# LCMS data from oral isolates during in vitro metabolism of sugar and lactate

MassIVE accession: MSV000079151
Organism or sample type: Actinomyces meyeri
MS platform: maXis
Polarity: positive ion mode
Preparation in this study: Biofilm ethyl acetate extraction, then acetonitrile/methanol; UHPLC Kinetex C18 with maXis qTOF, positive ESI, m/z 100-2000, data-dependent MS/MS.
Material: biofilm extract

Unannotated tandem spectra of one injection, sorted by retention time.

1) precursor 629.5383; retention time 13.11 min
{"peak_list": {"292.1943": 100.0,"229.2742": 48.9,"627.4097": 23.3,"597.6986": 19.7,"146.0110": 19.1,"598.3963": 17.7,"570.5059": 17.4,"308.2984": 16.0,"573.3806": 16.0,"598.9112": 16.0,"173.0787": 15.7,"325.1792": 15.7,"134.9976": 15.5,"626.3613": 15.5,"293.2058": 15.2,"346.2401": 15.2,"483.3045": 14.9,"411.2678": 14.6,"429.2794": 14.6,"287.1926": 14.3,"315.0052": 14.3,"333.9420": 14.3,"627.4821": 14.3,"431.7819": 14.1,"509.2290": 14.1,"586.8448": 14.1,"320.1655": 13.8,"327.2262": 13.8}}

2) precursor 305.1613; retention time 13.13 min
{"peak_list": {"305.1573": 100.0,"274.2725": 10.6,"273.1333": 8.6,"237.2221": 8.1,"288.2392": 7.7,"203.1369": 6.8,"290.1785": 5.1,"247.1979": 4.5,"302.1964": 4.5}}

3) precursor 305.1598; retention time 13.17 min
{"peak_list": {"305.1589": 100.0,"303.1469": 7.8,"243.9174": 7.0,"163.1532": 6.6,"264.1312": 6.6,"285.2268": 6.0,"166.0332": 5.7,"303.2351": 5.6,"273.1401": 4.5}}

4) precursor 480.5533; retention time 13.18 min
{"peak_list": {"480.5493": 100.0,"441.3264": 42.9,"478.3394": 13.0,"271.3243": 11.8,"349.2169": 11.1,"189.0572": 10.9,"477.2429": 10.8,"195.1225": 9.4,"256.2950": 9.4,"406.3833": 9.4,"133.0854": 9.1,"439.3124": 9.1,"194.9863": 8.7,"342.9673": 8.5,"458.8292": 8.2,"184.8802": 7.5,"477.3281": 7.5,"478.4523": 7.3,"171.0168": 6.8,"443.3387": 6.7,"211.0354": 6.5,"200.9533": 6.2,"391.3170": 6.2,"195.0335": 6.0,"478.5263": 5.5,"230.1976": 5.1,"442.3327": 4.8,"478.4001": 4.6}}

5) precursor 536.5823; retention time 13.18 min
{"peak_list": {"536.5754": 100.0,"284.2973": 61.4,"533.3237": 16.8,"534.3705": 16.4,"226.9497": 15.5,"510.3666": 14.3,"206.1378": 13.6,"497.3893": 13.6,"497.3006": 13.2,"198.9692": 13.0,"289.7924": 13.0,"435.2466": 13.0,"381.3069": 12.7,"500.4655": 12.7,"107.9652": 12.5,"534.4274": 12.5,"302.1171": 12.3,"533.3973": 12.3,"195.0395": 11.8,"303.1315": 11.8,"532.8826": 11.6,"332.1664": 11.4,"534.8740": 11.1,"532.8459": 10.9,"228.1128": 10.7,"264.9210": 10.7,"533.3624": 10.7,"326.3417": 10.5}}

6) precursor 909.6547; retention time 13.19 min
{"peak_list": {"909.6473": 100.0,"773.5041": 4.7,"270.9832": 4.5,"145.1022": 3.5,"304.9426": 3.5,"827.4872": 3.5,"509.2383": 3.4,"772.5162": 3.3,"853.9205": 3.3,"227.9503": 3.2,"528.2888": 3.0,"903.6014": 3.0,"430.9141": 2.9,"770.8614": 2.8,"676.2012": 2.7,"773.3361": 2.7,"378.9281": 2.6,"906.5928": 2.6,"311.1249": 2.6,"446.8314": 2.6,"242.9267": 2.5,"285.9463": 2.5,"327.9180": 2.5,"382.0648": 2.5,"743.3865": 2.5,"793.5674": 2.5,"836.6320": 2.5,"226.9525": 2.4}}

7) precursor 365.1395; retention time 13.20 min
{"peak_list": {"365.1347": 100.0,"226.9510": 26.2,"158.9618": 22.6,"323.1960": 18.5,"251.2351": 16.7,"195.0417": 15.2,"196.0435": 15.2,"105.0568": 14.4,"363.2552": 13.6,"225.0421": 13.4,"241.9444": 12.9,"173.0788": 12.1,"200.9446": 11.6,"286.1213": 11.3,"363.2996": 11.3,"214.9709": 11.1,"363.3325": 10.5,"323.1495": 9.0,"363.1618": 9.0,"242.8678": 8.7,"328.1154": 4.9}}

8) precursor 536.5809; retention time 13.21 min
{"peak_list": {"284.2938": 100.0,"336.9310": 67.3,"282.2765": 39.1,"282.3033": 39.1,"310.8407": 38.5,"371.2696": 37.8,"466.8093": 37.2,"331.0243": 36.5,"341.3069": 35.9,"532.8455": 35.9,"308.2986": 34.6,"520.5867": 34.0,"270.3149": 33.3,"284.8939": 33.3,"257.0951": 32.7,"353.3569": 32.7,"103.0955": 32.0,"493.3316": 32.0,"534.4592": 32.0,"218.9163": 30.1,"380.9609": 28.2,"244.9876": 27.6,"300.3070": 27.6,"533.3636": 27.6,"466.2376": 26.9,"492.3199": 26.3,"265.9615": 25.7,"156.9371": 25.0}}

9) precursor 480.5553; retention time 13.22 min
{"peak_list": {"480.5490": 100.0,"216.9233": 10.9,"256.2980": 10.6,"195.0500": 10.0,"477.4251": 9.7,"200.0148": 9.2,"442.9570": 8.9,"278.9128": 8.8,"444.3059": 8.3,"465.3915": 8.2,"438.3116": 8.0,"410.1589": 7.8,"129.9880": 7.7,"355.0011": 7.7,"435.3293": 7.5,"444.8061": 7.4,"456.9763": 6.9,"441.2999": 6.5,"459.3277": 6.5,"455.3422": 6.3,"146.0868": 6.0,"242.2820": 6.0,"277.0679": 5.7,"398.9829": 5.7,"478.3316": 5.7,"200.9531": 5.5,"477.3251": 5.5,"404.3275": 5.4}}

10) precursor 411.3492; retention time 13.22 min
{"peak_list": {"223.0819": 100.0,"397.0018": 100.0,"176.0369": 92.8,"409.2507": 90.0,"324.8547": 88.5,"372.1943": 78.6,"203.0916": 74.3,"202.0847": 72.8,"341.1525": 72.8,"150.1290": 70.0,"285.2400": 70.0,"218.1073": 68.6,"409.1640": 68.6,"264.2701": 64.3,"228.2629": 61.4,"273.0347": 55.7,"409.3026": 54.3,"301.1353": 52.8,"357.2809": 50.0,"297.0567": 48.6,"226.9539": 42.9,"344.7680": 41.4,"137.1311": 40.0,"146.1181": 40.0,"400.1326": 35.7}}

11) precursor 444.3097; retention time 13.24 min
{"peak_list": {"444.3069": 100.0,"286.2157": 8.0,"399.3688": 7.6,"130.9952": 7.5,"405.1404": 7.3,"135.0047": 7.2,"263.1455": 6.9,"307.0107": 6.2,"337.6878": 6.2,"107.9672": 5.7,"151.1256": 5.7,"243.9422": 5.5,"375.0454": 5.1,"164.0211": 4.5,"238.8958": 4.3,"386.2700": 4.3,"361.1812": 4.1,"442.3208": 4.0,"442.3542": 3.9,"195.0362": 3.6,"442.4840": 3.4}}

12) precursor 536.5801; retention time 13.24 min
{"peak_list": {"536.5765": 100.0,"333.9460": 9.5,"514.3531": 9.4,"521.5773": 8.9,"455.2679": 8.7,"268.2939": 8.5,"533.8339": 8.1,"331.0122": 7.8,"339.9774": 7.4,"195.0406": 7.2,"215.1315": 7.2,"285.2979": 7.2,"202.9953": 6.9,"284.2912": 6.7,"341.3585": 6.7,"197.0956": 6.6,"270.8392": 6.5,"440.3098": 6.2,"494.2340": 6.2,"533.3834": 6.2,"203.0265": 5.6,"270.3155": 5.6,"403.3319": 5.6,"500.3140": 5.6,"495.2920": 5.5,"534.4042": 5.5,"313.3335": 5.4,"493.9775": 5.4}}

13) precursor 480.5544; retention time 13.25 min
{"peak_list": {"480.5472": 100.0,"478.9268": 27.3,"396.2486": 18.5,"478.3356": 17.3,"394.2632": 14.5,"343.8819": 13.2,"401.2363": 12.8,"179.1266": 12.6,"444.2943": 12.6,"270.1257": 12.4,"477.3184": 12.0,"271.3275": 11.6,"478.5349": 11.6,"216.9216": 11.4,"455.2679": 11.4,"183.0338": 11.2,"327.8713": 11.2,"367.2390": 10.4,"211.0296": 10.2,"135.0001": 9.6,"256.2981": 9.6,"423.2523": 9.6,"477.4775": 9.6,"228.2363": 9.4,"294.1895": 9.4,"172.0013": 9.2,"361.2115": 8.8,"185.0939": 8.6}}

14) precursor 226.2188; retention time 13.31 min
{"peak_list": {"226.2179": 100.0,"184.2086": 13.8,"90.9762": 12.9,"154.9640": 11.7,"118.9687": 11.5,"96.0800": 11.3,"186.1135": 10.8,"184.9885": 10.1,"210.1176": 9.3,"224.0999": 9.3,"116.9477": 9.2,"200.9703": 8.8,"209.0914": 8.3,"211.1107": 8.3,"116.9713": 8.1,"211.0847": 8.1,"142.1616": 7.7,"134.1068": 7.2,"185.2132": 7.0,"114.9547": 6.8,"158.9621": 6.8,"217.8843": 6.6,"224.1476": 6.1}}

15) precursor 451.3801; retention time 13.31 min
{"peak_list": {"451.3744": 100.0,"406.3087": 29.6,"413.2637": 20.0,"449.3378": 17.7,"381.2858": 14.0,"158.9683": 13.6,"360.3272": 12.6,"288.0302": 11.9,"449.2879": 11.9,"448.4784": 10.8,"414.2767": 10.2,"191.1069": 8.9,"320.2622": 8.9,"243.9393": 8.7,"331.1735": 8.7,"369.1945": 8.3,"407.3193": 8.3,"388.2911": 7.7,"180.0842": 7.6,"218.9254": 7.4,"432.2708": 7.2,"435.2135": 6.4,"173.0791": 5.9,"428.2130": 5.3,"406.2471": 4.7,"204.2336": 4.3}}

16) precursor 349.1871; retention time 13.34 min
{"peak_list": {"349.1835": 100.0,"347.2968": 12.4,"160.0868": 11.3,"164.1436": 11.3,"239.2282": 9.9,"184.0747": 9.8,"347.2115": 9.5,"314.2150": 8.5,"196.0465": 8.1,"347.2523": 8.1,"226.9811": 7.8,"95.0838": 7.3,"226.9451": 6.8,"281.9091": 6.6,"216.9247": 6.5,"195.0360": 6.3,"264.2676": 6.1,"307.2584": 6.0,"347.3296": 5.5}}

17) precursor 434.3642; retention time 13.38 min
{"peak_list": {"216.9242": 100.0,"419.3348": 92.3,"285.2166": 88.5,"261.1188": 84.6,"261.2281": 79.5,"207.0702": 75.7,"414.2926": 71.8,"165.0192": 68.0,"252.8782": 68.0,"185.8881": 62.8,"432.3833": 61.5,"226.9569": 60.3,"432.2778": 60.3,"257.9799": 59.0,"349.0159": 59.0,"365.1406": 59.0,"287.2131": 56.4,"393.3030": 56.4,"281.9390": 52.6,"227.9564": 51.3,"173.0972": 43.6,"392.3148": 43.6,"300.8592": 38.5,"282.9457": 37.2,"321.8630": 35.9,"431.2944": 35.9,"391.2927": 34.6}}

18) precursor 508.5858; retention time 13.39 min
{"peak_list": {"238.9296": 100.0,"370.9093": 98.7,"506.3616": 98.7,"262.9099": 83.8,"505.3388": 83.8,"304.9567": 81.1,"216.9187": 78.4,"279.1689": 78.4,"195.0390": 74.3,"309.1799": 74.3,"464.8809": 74.3,"506.4086": 74.3,"150.9740": 73.0,"239.9612": 71.6,"257.1367": 68.9,"364.3310": 68.9,"173.9388": 67.6,"506.3357": 67.6,"184.8855": 60.8,"238.9050": 60.8,"349.1870": 59.5,"464.3661": 56.8,"158.9606": 55.4,"327.2553": 54.1,"503.5777": 52.7,"436.3515": 51.3,"160.9920": 50.0,"302.9547": 50.0}}

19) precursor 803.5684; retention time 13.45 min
{"peak_list": {"803.5681": 100.0,"184.0717": 37.4,"185.0802": 26.8,"146.9815": 21.8,"226.9511": 16.6,"186.0782": 14.6,"523.3271": 14.6,"669.4624": 14.6,"801.5023": 14.6,"265.9716": 13.1,"495.5714": 12.3,"329.9541": 11.8,"158.9632": 11.6,"265.2645": 11.6,"648.1193": 11.6,"670.8718": 11.0,"296.9816": 10.8,"365.1447": 10.6,"643.5675": 10.6,"661.5128": 10.6,"670.9388": 10.6,"167.9791": 10.4,"521.3019": 10.4,"200.9520": 10.2,"464.9284": 10.2,"599.8521": 10.2,"503.3950": 9.8,"666.8230": 9.8}}

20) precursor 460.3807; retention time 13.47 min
{"peak_list": {"460.3748": 100.0,"135.0048": 6.5,"418.3168": 6.4,"154.0857": 6.0,"188.0107": 5.9,"265.9650": 5.7,"419.3554": 5.4,"382.0224": 4.9,"258.9110": 4.6,"195.0363": 4.5,"425.3718": 4.5,"457.3469": 4.5,"328.3184": 4.3,"458.3289": 4.3,"155.0209": 4.2,"174.9113": 4.2,"148.9925": 4.0,"322.8852": 3.9,"397.3035": 3.9,"395.3310": 3.4,"260.9420": 3.3,"217.1035": 2.9,"458.3860": 2.9,"336.9861": 2.3,"426.5054": 2.3,"415.1926": 2.2,"289.2067": 2.1}}

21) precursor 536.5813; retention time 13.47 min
{"peak_list": {"536.5752": 100.0,"284.2948": 20.1,"493.3257": 6.4,"150.1297": 4.6,"331.0249": 4.4,"404.9123": 4.3,"226.2171": 4.2,"135.0071": 4.2,"427.1756": 4.1,"502.8458": 4.1,"534.6157": 4.1,"252.9574": 4.0,"286.2966": 3.9,"534.3262": 3.9,"285.2940": 3.8,"491.4111": 3.7,"237.1090": 3.6,"534.7127": 3.6,"534.3814": 3.6,"340.3629": 3.5,"520.4192": 3.4,"380.9806": 3.3,"264.2703": 3.3,"426.8220": 3.3,"502.3372": 3.3,"107.0881": 3.1,"354.3568": 3.1,"218.0017": 3.0}}

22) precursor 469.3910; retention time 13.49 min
{"peak_list": {"469.3860": 100.0,"467.5374": 12.9,"466.5320": 5.4,"158.0787": 4.6,"200.9532": 4.0,"195.0378": 3.8,"356.1685": 3.4,"466.3239": 2.4,"410.3728": 2.3,"132.9637": 2.3,"218.9253": 2.0,"135.0024": 2.0,"467.3516": 2.0,"156.1081": 1.9,"173.1287": 1.9,"265.9650": 1.9,"199.0001": 1.8,"266.2896": 1.8,"431.3317": 1.8,"129.9858": 1.7,"226.9518": 1.7,"467.2913": 1.7,"431.0094": 1.6,"466.6911": 1.6,"464.7480": 1.5,"464.2976": 1.4,"216.9246": 1.3,"443.3510": 1.3}}

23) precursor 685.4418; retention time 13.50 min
{"peak_list": {"685.4324": 100.0,"617.5192": 4.8,"150.1273": 4.7,"184.0746": 3.5,"683.4635": 3.3,"208.9072": 2.6,"358.2334": 2.5,"151.1281": 2.5,"204.0856": 2.5,"244.9815": 2.4,"682.9564": 2.3,"158.9624": 2.3,"666.4971": 2.2,"647.0302": 2.1,"389.2575": 2.1,"413.8715": 2.1,"549.4236": 2.1,"547.5499": 2.1,"620.5675": 2.1,"494.4066": 2.0,"315.1928": 2.0,"497.2561": 2.0,"513.9290": 2.0,"495.5579": 1.9,"447.9074": 1.9,"494.5527": 1.9,"682.5248": 1.9,"683.5500": 1.9}}

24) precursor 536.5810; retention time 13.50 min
{"peak_list": {"284.2950": 100.0,"489.3573": 64.8,"421.9104": 58.3,"197.9711": 54.6,"404.9242": 53.7,"533.8569": 53.7,"285.2970": 51.8,"327.1978": 50.9,"534.3813": 49.1,"286.3067": 47.2,"332.0177": 44.4,"158.1587": 43.5,"242.2418": 42.6,"271.9835": 42.6,"299.0222": 42.6,"340.3567": 42.6,"331.0248": 41.6,"195.0307": 40.7,"344.9160": 39.8,"214.2159": 38.9,"361.1926": 37.0,"496.3512": 37.0,"534.4687": 37.0,"532.0789": 34.2,"333.9460": 33.3,"494.3447": 33.3,"332.9140": 32.4,"400.9892": 32.4}}

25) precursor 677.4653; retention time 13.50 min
{"peak_list": {"677.4600": 100.0,"184.0723": 54.3,"200.9567": 16.1,"125.0946": 14.0,"675.4361": 12.5,"675.5409": 12.5,"211.0942": 11.7,"505.3602": 11.2,"489.3506": 8.9,"173.0789": 8.2,"421.2256": 8.0,"495.2640": 8.0,"413.8958": 7.7,"239.2343": 7.5,"148.9512": 7.4,"539.4620": 7.4,"155.1101": 7.1,"171.1000": 7.1,"226.0225": 7.1,"227.1399": 7.1,"375.1183": 7.1,"158.0636": 7.0,"189.1338": 7.0,"205.0477": 7.0,"391.2154": 7.0,"469.3672": 6.9,"193.0845": 6.8,"195.1000": 6.8}}

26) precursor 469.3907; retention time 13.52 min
{"peak_list": {"469.3855": 100.0,"466.5318": 12.8,"467.5354": 11.5,"467.3632": 7.7,"206.8871": 4.0,"265.9716": 3.8,"418.8014": 3.8,"262.9423": 3.8,"303.0241": 3.8,"467.4095": 3.7,"336.9314": 3.4,"200.9532": 3.4,"465.5465": 3.4,"195.0419": 3.2,"314.9986": 3.2,"130.9907": 3.1,"186.0915": 3.1,"189.0819": 3.1,"466.2424": 3.1,"336.2267": 3.0,"332.9722": 3.0,"463.4619": 3.0,"315.8116": 2.8,"137.1149": 2.7,"190.9198": 2.7,"463.2863": 2.7,"226.9515": 2.5,"405.3249": 2.4}}

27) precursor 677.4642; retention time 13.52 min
{"peak_list": {"677.4586": 100.0,"184.0739": 22.2,"404.9043": 17.2,"489.3612": 15.5,"675.4167": 15.4,"472.8907": 14.3,"226.9492": 13.3,"675.5464": 13.3,"200.9522": 12.3,"359.2149": 11.7,"373.2026": 10.0,"421.2185": 9.7,"673.4980": 9.7,"257.2518": 9.3,"109.1014": 9.0,"423.3221": 8.6,"311.1323": 8.3,"415.2291": 8.3,"257.1783": 8.0,"205.1589": 7.8,"227.1269": 7.8,"135.0004": 7.6,"211.0904": 7.6,"468.3849": 7.6,"200.0994": 7.5,"409.9175": 7.5,"185.0800": 7.3,"271.1621": 7.3}}

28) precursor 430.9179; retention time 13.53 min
{"peak_list": {"226.9505": 100.0,"429.3714": 25.8,"429.3174": 19.4,"373.3359": 15.6,"228.9624": 14.8,"265.9683": 14.6,"182.9424": 13.4,"362.9157": 12.2,"365.0115": 12.2,"412.2780": 12.2,"365.1262": 12.0,"158.9645": 11.2,"313.1752": 11.2,"145.1048": 11.0,"384.3755": 10.5,"173.1340": 9.8,"365.2359": 9.8,"428.3694": 9.8,"277.1411": 8.9,"296.3337": 8.9,"184.8856": 8.6,"236.9374": 8.6,"201.1283": 8.1,"201.1649": 8.1,"429.2389": 7.9,"294.9371": 7.7,"349.2504": 6.5,"240.7389": 6.2}}

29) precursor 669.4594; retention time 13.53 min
{"peak_list": {"669.4535": 100.0,"441.2481": 24.5,"469.2753": 12.3,"257.2119": 10.7,"312.2979": 9.2,"132.9798": 8.6,"330.9996": 8.4,"269.2336": 5.6,"150.1277": 5.5,"127.0462": 5.4,"135.0042": 5.4,"151.1330": 5.3,"533.9675": 5.3,"656.8578": 5.3,"285.2448": 5.2,"164.0212": 5.1,"197.0787": 5.1,"629.5986": 5.1,"666.5898": 5.0,"108.0872": 4.9,"237.2101": 4.9,"499.3176": 4.9,"311.2931": 4.8,"505.3481": 4.8,"129.9890": 4.8,"346.9965": 4.7,"243.9392": 4.6,"442.1703": 4.6}}

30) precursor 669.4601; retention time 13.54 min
{"peak_list": {"669.4529": 100.0,"469.2746": 16.0,"441.2479": 14.1,"226.9517": 10.1,"145.0496": 10.0,"158.9632": 8.0,"443.2610": 6.8,"470.2797": 6.1,"183.1765": 5.7,"286.2494": 5.5,"126.0610": 5.4,"135.0001": 5.4,"384.1490": 5.4,"667.3589": 5.3,"95.0818": 5.2,"305.0158": 5.2,"120.9719": 5.2,"127.0394": 5.0,"330.9306": 5.0,"493.3672": 5.0,"221.0801": 4.7,"362.9231": 4.7,"109.1013": 4.6,"389.2287": 4.6,"258.2101": 4.6,"442.2476": 4.6,"150.1242": 4.5,"151.1109": 4.5}}

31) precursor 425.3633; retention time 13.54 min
{"peak_list": {"135.0010": 100.0,"135.0764": 89.2,"259.2056": 75.4,"150.1340": 66.2,"423.2973": 66.2,"176.9835": 64.6,"363.2682": 64.6,"364.9847": 64.6,"423.1785": 64.6,"226.9570": 63.1,"390.7103": 63.1,"295.8712": 53.8,"423.3460": 49.3,"284.9041": 47.7,"422.7938": 47.7}}

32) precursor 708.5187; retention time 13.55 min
{"peak_list": {"708.5103": 100.0,"495.2673": 79.7,"663.4479": 70.0,"551.3281": 35.9,"664.4594": 35.9,"496.2715": 33.9,"607.3925": 32.1,"439.2057": 23.5,"552.3252": 22.8,"608.3911": 22.6,"257.2101": 20.8,"564.5538": 20.5,"200.9571": 18.7,"565.5482": 18.5,"665.4685": 18.1,"135.1203": 16.0,"497.2643": 15.8,"439.3915": 15.6,"563.5345": 15.6,"129.9903": 15.3,"173.0789": 14.2,"226.9501": 14.0,"158.8001": 13.8,"522.1320": 13.5,"686.1117": 13.5,"687.6191": 13.5,"706.3810": 13.1,"655.9449": 12.2}}

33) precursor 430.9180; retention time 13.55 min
{"peak_list": {"226.9501": 100.0,"429.3078": 21.0,"175.1482": 16.5,"158.9651": 13.7,"227.9548": 13.5,"161.1309": 11.3,"391.3163": 11.3,"411.2964": 10.9,"294.9322": 10.7,"362.9231": 10.5,"380.3320": 10.3,"428.3773": 10.1,"372.3519": 9.2,"218.9223": 8.3,"334.3316": 8.1,"429.2222": 7.3,"428.3032": 6.6,"179.0041": 6.2,"175.1667": 5.8,"428.4350": 5.1}}

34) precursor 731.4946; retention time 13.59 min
{"peak_list": {"686.4369": 100.0,"687.4402": 88.9,"688.4429": 22.6,"685.4344": 16.3,"727.4706": 12.3,"587.5349": 11.1,"689.4469": 10.6,"731.4866": 9.3,"683.8677": 7.0,"591.5786": 6.4,"663.4615": 6.1,"728.4702": 5.5,"728.9947": 5.4,"520.8147": 5.2,"588.5414": 5.2,"456.8282": 5.1,"521.3462": 5.0,"497.3107": 4.9,"249.1045": 4.8,"184.0722": 4.7,"368.2203": 4.6,"536.8875": 4.6,"326.9031": 4.6,"439.2086": 4.6,"495.2887": 4.5,"589.5524": 4.5,"689.5470": 4.5,"682.5204": 4.4}}

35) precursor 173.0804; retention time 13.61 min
{"peak_list": {"173.0789": 100.0,"156.0858": 10.7,"135.1042": 10.5,"160.0919": 8.9,"119.0620": 8.2,"170.9622": 7.7,"159.0912": 6.2}}

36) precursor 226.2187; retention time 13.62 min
{"peak_list": {"226.2164": 100.0,"158.9639": 24.5,"224.2012": 13.2,"145.9571": 11.3,"142.9695": 11.2,"211.1222": 11.2,"97.1029": 10.2,"167.1352": 10.0,"109.0993": 9.1,"111.1208": 9.1,"183.0878": 9.0,"142.1592": 8.8,"164.9631": 6.6,"185.1347": 5.8,"117.0578": 4.7}}

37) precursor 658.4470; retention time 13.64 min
{"peak_list": {"658.4384": 100.0,"120.9668": 18.4,"263.0293": 17.9,"359.2248": 17.5,"495.2565": 16.8,"357.2097": 15.8,"145.1023": 15.3,"439.1938": 13.8,"123.1177": 13.6,"135.0001": 13.1,"184.0773": 12.5,"286.2224": 12.3,"401.2580": 12.0,"335.2201": 11.8,"340.9909": 11.8,"551.3542": 11.6,"373.2054": 11.4,"505.0029": 11.4,"524.9598": 11.2,"615.4320": 11.2,"323.2248": 10.9,"347.9979": 10.9,"329.0218": 10.1,"496.2713": 10.1,"327.0754": 9.8,"404.9121": 9.8,"434.2422": 9.8,"585.4144": 9.8}}

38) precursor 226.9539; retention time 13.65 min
{"peak_list": {"158.9649": 100.0,"184.9829": 93.8,"166.0639": 72.6,"197.1095": 70.8,"142.1590": 59.3,"149.1285": 58.4,"145.9401": 53.1,"126.9696": 50.4,"131.0840": 37.2,"225.1317": 36.3,"186.9804": 34.5}}

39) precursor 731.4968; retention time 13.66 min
{"peak_list": {"686.4365": 100.0,"687.4395": 85.5,"688.4452": 33.3,"685.4338": 12.3,"587.5281": 6.1,"731.5001": 6.0,"689.4520": 6.0,"728.5486": 5.0,"589.5485": 4.0,"727.4805": 3.8,"684.1112": 3.8,"705.4396": 3.8,"691.4180": 3.6,"256.1674": 3.5,"480.3082": 3.5,"686.5876": 3.5,"689.2950": 3.4,"685.9082": 3.4,"181.0762": 3.3,"551.3049": 3.2,"247.0885": 3.2,"678.0397": 3.1,"678.2108": 3.1,"689.5250": 3.0,"195.0362": 3.0,"123.1154": 2.9,"383.1821": 2.9,"495.2166": 2.8}}

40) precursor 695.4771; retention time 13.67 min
{"peak_list": {"695.4738": 100.0,"413.2112": 22.5,"692.4509": 20.1,"693.4847": 17.2,"315.2280": 15.8,"420.8910": 15.8,"219.2080": 15.2,"611.4393": 15.2,"663.4628": 14.5,"375.2376": 14.3,"631.9022": 13.6,"150.1339": 13.4,"438.2783": 13.2,"135.0000": 13.0,"406.9529": 13.0,"311.2852": 12.7,"404.9120": 12.7,"563.3936": 12.7,"200.9480": 12.5,"489.8855": 12.3,"235.2370": 11.6,"358.2672": 11.6,"385.3082": 11.6,"285.2065": 11.4,"354.9112": 11.4,"653.3782": 11.4,"352.8991": 11.2,"240.2017": 10.9}}

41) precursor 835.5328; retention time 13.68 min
{"peak_list": {"173.0788": 100.0,"174.0815": 16.8,"685.4312": 5.7,"146.9822": 3.1,"175.1255": 2.5,"176.1464": 2.5,"653.6037": 2.3}}

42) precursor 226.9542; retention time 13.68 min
{"peak_list": {"184.2082": 100.0,"167.1867": 55.5,"179.0654": 51.6,"111.1124": 40.6,"139.0982": 39.9,"184.9830": 39.1,"122.0997": 36.7,"143.9610": 36.7,"159.9710": 36.7,"167.1429": 34.4,"169.0860": 34.4,"208.1661": 33.6,"116.9735": 30.5,"149.1335": 30.5,"111.1271": 28.9,"181.2103": 28.9,"225.1349": 27.4,"158.9652": 26.6}}

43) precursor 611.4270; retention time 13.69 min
{"peak_list": {"611.4190": 100.0,"609.4091": 24.7,"410.9658": 19.3,"324.2133": 16.9,"134.0998": 15.8,"336.9533": 15.8,"440.9534": 15.8,"222.1498": 15.6,"202.9925": 14.5,"270.2469": 14.2,"314.1515": 14.2,"569.9935": 14.2,"239.2313": 13.7,"270.9737": 13.7,"200.9519": 13.4,"313.1298": 13.4,"338.9729": 13.4,"607.3916": 13.4,"173.0816": 13.1,"501.3520": 13.1,"336.9241": 12.9,"555.5283": 12.9,"607.4603": 12.6,"135.0001": 12.1,"540.9134": 12.1,"608.6251": 11.8,"538.7656": 11.3,"226.9601": 11.0}}

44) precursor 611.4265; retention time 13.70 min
{"peak_list": {"611.4259": 100.0,"336.9294": 38.1,"406.9534": 33.1,"135.0020": 26.4,"472.8981": 23.8,"609.3934": 21.2,"514.1279": 17.9,"362.9841": 16.2,"173.0822": 16.0,"590.0467": 16.0,"343.1924": 15.0,"375.9245": 15.0,"473.9186": 15.0,"404.9102": 14.8,"226.9525": 14.1,"476.1786": 13.8,"477.8737": 13.8,"469.2210": 13.3,"474.9442": 13.1,"273.1732": 12.9,"200.9489": 12.4,"309.2852": 12.1,"575.5281": 11.7,"475.0327": 11.4,"302.1346": 11.2,"271.2425": 10.7,"345.2083": 10.7,"293.2142": 10.5}}

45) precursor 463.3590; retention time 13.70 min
{"peak_list": {"463.3553": 100.0,"135.0025": 21.7,"461.3389": 21.3,"117.9744": 20.5,"256.2587": 20.5,"226.9645": 20.2,"277.1346": 20.2,"87.9438": 19.4,"158.1538": 19.4,"336.9790": 18.2,"271.2097": 17.5,"270.9836": 17.1,"246.7886": 16.7,"419.3189": 16.7,"243.9489": 16.3,"322.3313": 14.8,"451.8226": 14.5,"425.3638": 14.1,"195.0392": 13.7,"278.1028": 12.9,"371.2471": 12.9,"264.2737": 12.5,"200.9534": 12.2,"262.1201": 12.2,"461.4250": 10.6,"392.8969": 9.1,"242.2467": 8.0}}

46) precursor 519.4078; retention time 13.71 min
{"peak_list": {"519.4018": 100.0,"517.3777": 39.7,"270.3082": 31.2,"449.3470": 28.7,"275.1701": 26.7,"477.3349": 26.7,"205.0792": 25.5,"268.3036": 22.7,"435.8698": 22.3,"216.9236": 21.5,"134.9979": 20.6,"238.8929": 20.6,"244.9817": 20.2,"294.9309": 19.4,"312.3271": 19.4,"150.1219": 19.0,"97.0500": 18.6,"270.2633": 18.2,"233.1116": 17.8,"380.9186": 17.4,"453.2027": 17.0,"200.9534": 16.6,"312.9605": 16.6,"381.3383": 16.6,"454.3007": 16.6,"507.9330": 15.0,"380.9536": 14.2,"517.4771": 13.4}}

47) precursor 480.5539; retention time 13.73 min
{"peak_list": {"480.5498": 100.0,"256.2640": 23.8,"441.2975": 9.6,"257.2678": 7.4,"216.9183": 7.2,"228.2305": 7.2,"478.3296": 6.9,"276.0720": 6.8,"478.4873": 6.6,"98.9215": 6.1,"436.7593": 6.0,"439.3166": 6.0,"439.3543": 6.0,"226.9481": 5.8,"258.2615": 5.8,"284.3000": 5.8,"102.0958": 5.7,"329.2351": 5.4,"135.0025": 5.3,"463.2135": 5.3,"242.2791": 5.1,"273.2586": 5.1,"436.3601": 5.1,"148.9319": 5.0,"330.0192": 5.0,"218.9195": 4.9,"347.8497": 4.8,"176.0688": 4.5}}

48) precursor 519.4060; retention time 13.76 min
{"peak_list": {"480.5175": 100.0,"226.9557": 72.7,"317.9195": 66.7,"195.0420": 58.1,"479.3759": 54.7,"216.9239": 50.4,"502.4088": 48.7,"243.9424": 47.0,"477.3591": 47.0,"135.0141": 46.1,"386.8690": 46.1,"379.9172": 45.3,"250.9169": 43.6,"264.2738": 43.6,"252.1511": 41.9,"516.4365": 41.0,"310.1608": 40.2,"459.3668": 40.2,"473.3643": 40.2,"107.9652": 37.6,"200.9562": 37.6,"383.9037": 37.6,"454.9796": 37.6,"516.3731": 37.6,"244.9755": 36.8,"315.0058": 36.8,"437.9414": 36.8,"287.9661": 35.9}}

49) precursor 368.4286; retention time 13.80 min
{"peak_list": {"368.4232": 100.0,"366.1470": 23.8,"327.2339": 21.6,"216.9320": 21.2,"151.1453": 16.3,"159.1188": 14.7,"158.9708": 13.9,"243.9454": 13.5,"237.1366": 12.7,"259.2442": 12.5,"330.0119": 12.3,"325.2138": 12.0,"366.3778": 11.1,"366.3030": 10.8,"163.0287": 10.6,"330.2469": 10.1,"325.3718": 8.9,"236.9252": 7.2,"243.0107": 5.5}}

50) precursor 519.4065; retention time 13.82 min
{"peak_list": {"519.4036": 100.0,"264.2672": 45.7,"517.3619": 44.9,"480.5112": 38.8,"134.9992": 37.1,"478.5348": 31.4,"315.0007": 26.1,"486.2715": 22.9,"349.0159": 22.4,"517.4431": 22.4,"516.3770": 21.2,"200.9529": 20.4,"384.8709": 20.4,"479.3447": 20.0,"166.0921": 19.6,"297.0054": 19.6,"349.1906": 18.4,"176.0686": 17.6,"516.4288": 17.6,"381.3107": 17.1,"269.8673": 16.3,"453.2446": 16.3,"477.2905": 16.3,"499.2683": 16.3,"247.0917": 15.1,"459.3193": 15.1,"459.3918": 15.1,"477.3521": 15.1}}

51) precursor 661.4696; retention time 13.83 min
{"peak_list": {"661.4625": 100.0,"659.4283": 35.7,"439.2143": 21.1,"489.3561": 20.9,"359.2161": 19.3,"659.6035": 18.7,"495.2591": 18.5,"658.6109": 18.5,"467.3706": 17.8,"657.2405": 16.4,"215.1491": 14.2,"658.4391": 14.2,"351.7318": 14.0,"375.2144": 13.2,"217.1077": 12.8,"314.2750": 12.4,"468.2772": 12.4,"521.4520": 11.8,"158.9607": 11.6,"278.2189": 11.6,"109.1014": 10.7,"200.9533": 10.7,"234.9138": 10.7,"405.2241": 10.7,"218.9195": 10.5,"229.2140": 10.5,"406.2288": 10.5,"195.0986": 10.3}}
